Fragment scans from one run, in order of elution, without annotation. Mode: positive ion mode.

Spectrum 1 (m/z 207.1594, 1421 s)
**> 50 %** 84.9603
**15–50 %** 102.9707 / 125.9865 / 126.9902 / 143.9970 / 145.0006
**4–15 %** 85.9637 / 153.0914 / 167.0130
**≤ 4 %** 57.0709 / 59.0500 / 120.9812 / 162.0076 / 168.0163

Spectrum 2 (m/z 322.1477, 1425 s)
**> 50 %** 135.0442 / 322.1472
**15–50 %** 75.0270 / 203.1068 / 274.1438
**4–15 %** 60.0564 / 81.0705 / 173.0963 / 281.0743
**≤ 4 %** 82.9454 / 145.0648 / 276.0663

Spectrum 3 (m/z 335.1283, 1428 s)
**> 50 %** 243.0906 / 261.1012 / 271.0854
**15–50 %** 266.1064 / 289.0960
**4–15 %** 207.0696 / 225.0792 / 284.1167 / 294.1013 / 312.1117
**≤ 4 %** 289.1236

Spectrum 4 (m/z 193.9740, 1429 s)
**> 50 %** 130.0167 / 135.0441 / 170.9586 / 170.9732
**15–50 %** 58.0659 / 59.0499 / 60.0532 / 101.0601 / 108.9618 / 141.9702 / 142.9785 / 148.0277 / 152.9467
**4–15 %** 111.9688

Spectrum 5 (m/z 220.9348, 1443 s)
**> 50 %** 90.9772
**15–50 %** 59.0499 / 87.0447
**4–15 %** 101.0602

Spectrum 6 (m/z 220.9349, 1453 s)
**> 50 %** 90.9772
**15–50 %** 87.0447
**4–15 %** 59.0499 / 101.0602

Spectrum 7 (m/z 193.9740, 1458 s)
**> 50 %** 59.0499 / 108.9615 / 130.0172 / 135.0440 / 170.9582 / 170.9732
**15–50 %** 58.0659 / 60.0532 / 101.0602 / 141.9705 / 142.9782 / 152.9473
**4–15 %** 111.9689 / 148.0274

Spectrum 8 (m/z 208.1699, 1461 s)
**> 50 %** 84.9603 / 143.9969
**15–50 %** 125.9865
**4–15 %** 102.9707 / 162.0075 / 167.0129 / 208.1697
**≤ 4 %** 120.9811

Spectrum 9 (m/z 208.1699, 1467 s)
**> 50 %** 84.9603 / 143.9969
**15–50 %** 125.9864
**4–15 %** 102.9707 / 162.0074 / 167.0128 / 208.1695
**≤ 4 %** 120.9811

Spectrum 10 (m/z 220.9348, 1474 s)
**> 50 %** 90.9773
**15–50 %** 59.0499 / 87.0447
**4–15 %** 101.0604
**≤ 4 %** 57.0343 / 80.9485

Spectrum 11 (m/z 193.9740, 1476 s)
**> 50 %** 59.0500 / 130.0167 / 135.0441 / 152.9474 / 170.9585 / 170.9734
**15–50 %** 58.0659 / 60.0533 / 101.0602 / 108.9617 / 141.9705 / 148.0275
**4–15 %** 111.9690 / 142.9787

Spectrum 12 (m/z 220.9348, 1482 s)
**> 50 %** 90.9772
**15–50 %** 87.0447
**4–15 %** 59.0499 / 101.0603

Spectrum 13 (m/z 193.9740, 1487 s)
**> 50 %** 59.0499 / 130.0170 / 135.0442 / 170.9586 / 170.9733
**15–50 %** 58.0659 / 108.9616 / 141.9705 / 142.9785 / 152.9483
**4–15 %** 60.0533 / 101.0602 / 129.9796 / 148.0276

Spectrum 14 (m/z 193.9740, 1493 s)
**> 50 %** 59.0499 / 130.0168 / 135.0443 / 152.9468 / 170.9586 / 170.9733
**15–50 %** 58.0660 / 60.0533 / 101.0601 / 108.9615 / 142.9785
**4–15 %** 107.9606 / 141.9705 / 148.0272

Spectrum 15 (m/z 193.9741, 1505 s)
**> 50 %** 59.0499 / 130.0168 / 135.0442 / 170.9589 / 170.9732
**15–50 %** 58.0659 / 60.0532 / 101.0600 / 108.9614 / 141.9707 / 152.9466
**4–15 %** 111.9688 / 142.9780 / 148.0272

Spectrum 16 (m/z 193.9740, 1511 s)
**> 50 %** 59.0500 / 108.9615 / 130.0171 / 135.0442 / 170.9584 / 170.9733
**15–50 %** 58.0659 / 60.0533 / 101.0602 / 141.9705 / 142.9784 / 148.0273 / 152.9476
**4–15 %** 111.9686

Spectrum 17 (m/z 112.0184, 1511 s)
**> 50 %** 89.0025 / 98.0076
**4–15 %** 70.0658

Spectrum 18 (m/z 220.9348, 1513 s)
**> 50 %** 90.9772
**15–50 %** 59.0499 / 87.0447
**4–15 %** 101.0604

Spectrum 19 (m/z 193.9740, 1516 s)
**> 50 %** 59.0500 / 130.0168 / 135.0441 / 152.9470 / 170.9588 / 170.9733
**15–50 %** 58.0659 / 60.0533 / 101.0602 / 108.9615 / 141.9701 / 142.9782 / 148.0273
**4–15 %** 153.0326

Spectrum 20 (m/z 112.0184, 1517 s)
**> 50 %** 89.0024
**15–50 %** 98.0077
**4–15 %** 69.8910

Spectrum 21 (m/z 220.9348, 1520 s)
**> 50 %** 90.9772
**15–50 %** 59.0500 / 87.0447
**4–15 %** 101.0600

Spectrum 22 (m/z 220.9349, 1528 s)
**> 50 %** 90.9772
**15–50 %** 59.0500 / 87.0446
**4–15 %** 101.0602

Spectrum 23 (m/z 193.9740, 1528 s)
**> 50 %** 59.0499 / 130.0165 / 135.0442 / 152.9474 / 170.9585 / 170.9733
**15–50 %** 58.0659 / 60.0532 / 101.0602 / 108.9614 / 141.9708
**4–15 %** 107.9601 / 142.9779 / 148.0282

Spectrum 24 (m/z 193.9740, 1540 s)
**> 50 %** 59.0499 / 130.0168 / 135.0443 / 170.9583 / 170.9733
**15–50 %** 58.0658 / 60.0533 / 101.0601 / 108.9613 / 141.9703 / 148.0277 / 152.9477
**4–15 %** 64.0165 / 142.9783

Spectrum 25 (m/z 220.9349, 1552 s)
**> 50 %** 90.9772
**15–50 %** 59.0499 / 87.0447
**4–15 %** 101.0601

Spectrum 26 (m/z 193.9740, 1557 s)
**> 50 %** 59.0499 / 130.0171 / 135.0442 / 170.9583 / 170.9732
**15–50 %** 58.0660 / 60.0534 / 101.0602 / 108.9615 / 141.9704 / 142.9784 / 152.9478
**4–15 %** 111.9685 / 148.0273

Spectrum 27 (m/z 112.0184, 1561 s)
**> 50 %** 89.0025 / 98.0078
**4–15 %** 88.0051

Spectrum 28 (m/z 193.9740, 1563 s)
**> 50 %** 59.0499 / 130.0168 / 135.0441 / 152.9479 / 170.9586 / 170.9734
**15–50 %** 58.0659 / 60.0533 / 101.0602 / 108.9615 / 141.9705 / 142.9782 / 148.0276
**4–15 %** 107.9604

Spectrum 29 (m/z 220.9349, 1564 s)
**> 50 %** 90.9772
**15–50 %** 59.0499 / 87.0446
**4–15 %** 101.0603

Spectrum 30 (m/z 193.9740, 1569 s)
**> 50 %** 59.0499 / 130.0169 / 135.0442 / 152.9473 / 170.9586 / 170.9735
**15–50 %** 58.0659 / 60.0534 / 101.0604 / 108.9615 / 141.9708 / 142.9784
**4–15 %** 112.0065 / 153.0323

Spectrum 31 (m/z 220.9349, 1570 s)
**> 50 %** 90.9772
**15–50 %** 59.0500 / 87.0446
**4–15 %** 101.0603

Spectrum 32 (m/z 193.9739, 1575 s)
**> 50 %** 59.0500 / 130.0167 / 135.0442 / 152.9467 / 170.9583 / 170.9734
**15–50 %** 58.0660 / 60.0533 / 101.0605 / 108.9616 / 141.9705 / 148.0275
**4–15 %** 142.9781 / 153.0330

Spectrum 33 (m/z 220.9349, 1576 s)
**> 50 %** 90.9772
**15–50 %** 59.0499 / 87.0446
**4–15 %** 101.0602

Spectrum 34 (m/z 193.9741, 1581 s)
**> 50 %** 59.0500 / 101.0603 / 108.9615 / 130.0171 / 135.0441 / 170.9581 / 170.9734
**15–50 %** 58.0659 / 60.0532 / 141.9704 / 152.9474
**4–15 %** 111.9692 / 142.9784 / 148.0275

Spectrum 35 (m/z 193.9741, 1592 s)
**> 50 %** 59.0499 / 108.9614 / 130.0169 / 135.0444 / 170.9588 / 170.9734
**15–50 %** 58.0660 / 60.0532 / 101.0603 / 141.9707 / 142.9792 / 152.9482
**4–15 %** 111.9688 / 148.0274

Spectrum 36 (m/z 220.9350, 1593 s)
**> 50 %** 90.9772
**15–50 %** 59.0499 / 87.0446
**4–15 %** 101.0602

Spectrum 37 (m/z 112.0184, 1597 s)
**> 50 %** 89.0026
**15–50 %** 98.0076
**4–15 %** 55.9538 / 68.0501
**≤ 4 %** 56.9881

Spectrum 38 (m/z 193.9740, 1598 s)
**> 50 %** 59.0499 / 130.0170 / 135.0442 / 152.9483 / 170.9587 / 170.9733
**15–50 %** 58.0659 / 60.0533 / 101.0602 / 108.9614 / 141.9703 / 142.9785
**4–15 %** 148.0278 / 153.0326

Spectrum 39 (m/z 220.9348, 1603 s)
**> 50 %** 90.9772
**15–50 %** 59.0499 / 87.0447
**4–15 %** 101.0601

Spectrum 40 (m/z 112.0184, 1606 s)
**> 50 %** 89.0024
**15–50 %** 98.0078
**4–15 %** 57.0736 / 71.0608 / 77.8877 / 85.9799

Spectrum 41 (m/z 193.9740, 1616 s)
**> 50 %** 59.0499 / 108.9614 / 130.0169 / 135.0445 / 170.9734
**15–50 %** 58.0660 / 60.0534 / 101.0602 / 141.9704 / 152.9470 / 170.9586
**4–15 %** 112.0064 / 148.0271 / 155.9750

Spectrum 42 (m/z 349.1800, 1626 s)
**> 50 %** 326.1639
**15–50 %** 150.1279 / 308.1531 / 344.1746
**4–15 %** 84.9604 / 206.1900 / 349.1805
**≤ 4 %** 298.1684

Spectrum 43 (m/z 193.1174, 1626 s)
**> 50 %** 59.0500 / 107.9603
**15–50 %** 129.0202 / 151.9498 / 169.9602 / 170.1014 / 179.1065
**4–15 %** 57.0342 / 57.0706 / 117.0912 / 128.0194 / 161.0963 / 169.9739
**≤ 4 %** 87.0445

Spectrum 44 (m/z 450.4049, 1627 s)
**> 50 %** 225.2043 / 226.2074
**15–50 %** 224.2009 / 227.2100

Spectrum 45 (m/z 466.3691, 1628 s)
**> 50 %** 363.7766
**15–50 %** 252.1797 / 261.1849 / 354.7706 / 364.2779 / 375.2845 / 466.3685
**4–15 %** 243.1745 / 270.1901 / 355.2722 / 375.7852
**≤ 4 %** 150.1278 / 298.1703

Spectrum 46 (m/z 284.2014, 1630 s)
**> 50 %** 60.0564 / 261.1852
**15–50 %** 243.1745 / 252.1797 / 270.1903
**4–15 %** 61.0534 / 61.0598 / 224.2012 / 273.1947
**≤ 4 %** 60.0815 / 280.1583

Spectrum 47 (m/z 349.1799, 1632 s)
**> 50 %** 326.1640
**15–50 %** 150.1278 / 344.1748
**4–15 %** 84.9603 / 298.1685 / 308.1530 / 349.1803
**≤ 4 %** 206.1902 / 316.1798

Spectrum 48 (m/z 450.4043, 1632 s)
**> 50 %** 225.2045 / 226.2072
**15–50 %** 224.2010 / 227.2097

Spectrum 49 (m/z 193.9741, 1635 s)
**> 50 %** 59.0499 / 108.9614 / 130.0170 / 135.0443 / 170.9586 / 170.9734
**15–50 %** 58.0660 / 60.0533 / 101.0602 / 141.9706 / 142.9782 / 148.0276 / 152.9481
**4–15 %** 107.9601

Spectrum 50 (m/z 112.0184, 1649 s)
**> 50 %** 89.0026 / 98.0079
**4–15 %** 97.0103
**≤ 4 %** 95.9352

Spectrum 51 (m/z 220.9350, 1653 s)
**> 50 %** 90.9772
**15–50 %** 59.0500 / 87.0447
**4–15 %** 101.0601

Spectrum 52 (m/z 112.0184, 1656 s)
**> 50 %** 89.0024
**15–50 %** 98.0077

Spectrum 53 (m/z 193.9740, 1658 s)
**> 50 %** 59.0499 / 108.9615 / 130.0170 / 135.0441 / 170.9586 / 170.9734
**15–50 %** 58.0658 / 60.0533 / 101.0601 / 141.9705 / 142.9790 / 148.0265 / 152.9476
**4–15 %** 64.0165

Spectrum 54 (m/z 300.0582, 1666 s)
**> 50 %** 116.0532 / 117.0570
**15–50 %** 88.0221 / 118.0490 / 119.0524
**4–15 %** 89.0258 / 90.0180 / 148.0251 / 149.0287 / 150.0209 / 151.0246 / 259.1862
**≤ 4 %** 72.0815 / 283.1750

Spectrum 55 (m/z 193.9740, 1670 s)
**> 50 %** 59.0500 / 130.0169 / 135.0441 / 152.9470 / 170.9588 / 170.9732
**15–50 %** 58.0659 / 60.0532 / 101.0601 / 108.9612 / 142.9781
**4–15 %** 141.9705 / 148.0274 / 193.9741

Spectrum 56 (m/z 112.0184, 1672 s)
**> 50 %** 89.0024 / 98.0077

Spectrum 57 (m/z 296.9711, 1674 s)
**> 50 %** 116.0532
**15–50 %** 88.0221 / 148.0250
**4–15 %** 232.9282
**≤ 4 %** 59.9910 / 72.0815

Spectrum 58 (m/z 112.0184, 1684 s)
**> 50 %** 89.0024 / 98.0076
**4–15 %** 69.0455

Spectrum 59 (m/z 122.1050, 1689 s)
**> 50 %** 79.0185
**15–50 %** 56.9656 / 70.0133 / 88.0238
**≤ 4 %** 61.0080 / 80.0582 / 94.0738

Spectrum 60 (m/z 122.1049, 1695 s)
**> 50 %** 79.0185
**15–50 %** 56.9656 / 70.0133 / 88.0238
**≤ 4 %** 61.0080 / 80.0582 / 94.0737

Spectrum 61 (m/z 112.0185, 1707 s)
**> 50 %** 89.0025 / 98.0078
**4–15 %** 70.0654

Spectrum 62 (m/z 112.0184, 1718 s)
**> 50 %** 89.0025 / 98.0078
**4–15 %** 79.0568 / 107.0132

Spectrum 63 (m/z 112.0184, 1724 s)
**> 50 %** 89.0024 / 98.0076

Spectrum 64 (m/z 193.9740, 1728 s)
**> 50 %** 59.0500 / 108.9613 / 130.0170 / 135.0443 / 152.9473 / 170.9586 / 170.9733
**15–50 %** 58.0659 / 60.0533 / 101.0602 / 141.9706 / 148.0266
**4–15 %** 111.9684 / 142.9785

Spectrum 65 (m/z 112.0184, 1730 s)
**> 50 %** 89.0024
**15–50 %** 98.0079
**≤ 4 %** 79.9973 / 80.9124 / 92.8759

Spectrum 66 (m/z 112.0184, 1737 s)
**> 50 %** 89.0025
**15–50 %** 98.0078
**4–15 %** 79.9969

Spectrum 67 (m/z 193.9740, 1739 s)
**> 50 %** 59.0499 / 108.9615 / 130.0170 / 135.0441 / 152.9479 / 170.9584 / 170.9734
**15–50 %** 58.0660 / 60.0533 / 101.0603 / 141.9706
**4–15 %** 111.9693 / 142.9788 / 148.0276

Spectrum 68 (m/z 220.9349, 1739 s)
**> 50 %** 90.9772
**15–50 %** 59.0499 / 87.0447
**4–15 %** 101.0603

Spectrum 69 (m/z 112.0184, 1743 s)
**> 50 %** 89.0025 / 98.0076

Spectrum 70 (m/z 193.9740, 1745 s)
**> 50 %** 59.0499 / 108.9614 / 130.0171 / 135.0442 / 152.9471 / 170.9583 / 170.9732
**15–50 %** 58.0659 / 60.0533 / 101.0601 / 142.9782 / 148.0275
**4–15 %** 125.9645 / 141.9708

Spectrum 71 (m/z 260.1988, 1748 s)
**> 50 %** 260.1985
**15–50 %** 162.0632 / 232.1050
**4–15 %** 161.0599 / 195.9600 / 200.0791 / 210.0637 / 213.9695 / 219.0539
**≤ 4 %** 196.8009 / 217.0822

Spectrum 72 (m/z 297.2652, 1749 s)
**> 50 %** 60.0564 / 116.0532
**15–50 %** 88.0221 / 148.0250 / 232.9283
**4–15 %** 214.9176 / 250.9387
**≤ 4 %** 59.9910 / 72.0815 / 100.0762 / 186.9229 / 204.9339

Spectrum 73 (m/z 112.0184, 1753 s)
**> 50 %** 89.0024 / 98.0077
**4–15 %** 65.0818 / 65.9008 / 73.8762
**≤ 4 %** 52.8998

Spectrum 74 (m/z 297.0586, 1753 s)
**> 50 %** 60.0564 / 116.0532
**15–50 %** 88.0222 / 148.0250 / 232.9284
**4–15 %** 214.9175 / 250.9388
**≤ 4 %** 72.0815 / 100.0763 / 204.9334

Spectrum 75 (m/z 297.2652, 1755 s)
**> 50 %** 116.0532
**15–50 %** 60.0564 / 88.0221 / 148.0251 / 232.9283
**4–15 %** 214.9175 / 250.9389
**≤ 4 %** 59.9910 / 72.0815

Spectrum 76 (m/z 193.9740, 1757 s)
**> 50 %** 59.0499 / 108.9610 / 130.0167 / 135.0443 / 152.9474 / 170.9582 / 170.9733
**15–50 %** 60.0532 / 101.0601 / 107.9602 / 112.0065
**4–15 %** 58.0658 / 82.9336 / 141.9703

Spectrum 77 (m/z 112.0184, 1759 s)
**> 50 %** 89.0025
**15–50 %** 98.0077
**4–15 %** 68.0506 / 75.9465

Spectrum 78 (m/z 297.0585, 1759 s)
**> 50 %** 60.0564 / 116.0532
**15–50 %** 88.0221 / 148.0250 / 232.9283
**4–15 %** 214.9178 / 250.9389
**≤ 4 %** 59.9910 / 72.0815 / 100.0763

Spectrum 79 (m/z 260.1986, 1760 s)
**> 50 %** 232.1048 / 260.1985
**15–50 %** 162.0635
**4–15 %** 161.0598 / 172.9423 / 204.1104 / 213.9687 / 217.0812 / 219.0547
**≤ 4 %** 132.0667 / 133.9635 / 200.0789 / 210.0626 / 225.1465

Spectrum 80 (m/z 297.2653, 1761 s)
**> 50 %** 60.0564 / 116.0532
**15–50 %** 88.0221 / 148.0250 / 232.9282
**4–15 %** 214.9177 / 250.9388
**≤ 4 %** 59.9910 / 72.0815 / 255.9440

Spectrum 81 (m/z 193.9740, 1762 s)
**> 50 %** 59.0500 / 108.9614 / 130.0170 / 135.0443 / 152.9474 / 170.9586 / 170.9734
**15–50 %** 60.0533 / 101.0602 / 141.9709 / 142.9784 / 148.0273
**4–15 %** 58.0660 / 112.0063

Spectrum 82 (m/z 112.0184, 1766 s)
**> 50 %** 89.0025 / 98.0077

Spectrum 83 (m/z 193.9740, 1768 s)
**> 50 %** 59.0500 / 108.9616 / 130.0169 / 135.0441 / 152.9472 / 170.9588 / 170.9734
**15–50 %** 58.0658 / 60.0532 / 101.0602
**4–15 %** 112.0068 / 141.9707 / 142.9782 / 148.0274

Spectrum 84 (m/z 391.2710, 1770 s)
**> 50 %** 60.0564 / 149.0235
**15–50 %** 71.0863 / 167.0342
**4–15 %** 57.0707
**≤ 4 %** 90.9772 / 113.1328

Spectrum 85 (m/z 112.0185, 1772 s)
**> 50 %** 89.0025
**15–50 %** 98.0078
**≤ 4 %** 79.0183 / 92.0579

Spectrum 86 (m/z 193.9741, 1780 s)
**> 50 %** 59.0500 / 101.0604 / 130.0170 / 135.0443 / 170.9602 / 170.9721
**15–50 %** 58.0659 / 60.0533 / 108.9615 / 141.9703 / 142.9780 / 148.0276 / 152.9471
**4–15 %** 119.0704

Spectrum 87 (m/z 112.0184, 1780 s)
**> 50 %** 89.0025 / 98.0077
**4–15 %** 95.0242 / 107.0134

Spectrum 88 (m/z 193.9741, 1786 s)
**> 50 %** 59.0500 / 101.0601 / 130.0169 / 135.0444 / 152.9473 / 170.9583 / 170.9732
**15–50 %** 58.0658 / 60.0533 / 108.9616 / 141.9713 / 148.0274
**4–15 %** 112.0066 / 142.9788

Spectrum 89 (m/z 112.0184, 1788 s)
**> 50 %** 89.0025 / 98.0079
**≤ 4 %** 100.0132

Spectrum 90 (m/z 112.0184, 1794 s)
**> 50 %** 89.0025 / 98.0078
**4–15 %** 89.8683
**≤ 4 %** 71.0611

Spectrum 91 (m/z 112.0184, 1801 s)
**> 50 %** 89.0024
**15–50 %** 98.0079
**4–15 %** 98.0131

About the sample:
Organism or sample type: Piper auritum
Acquired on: Q Exactive
Material: stem
Data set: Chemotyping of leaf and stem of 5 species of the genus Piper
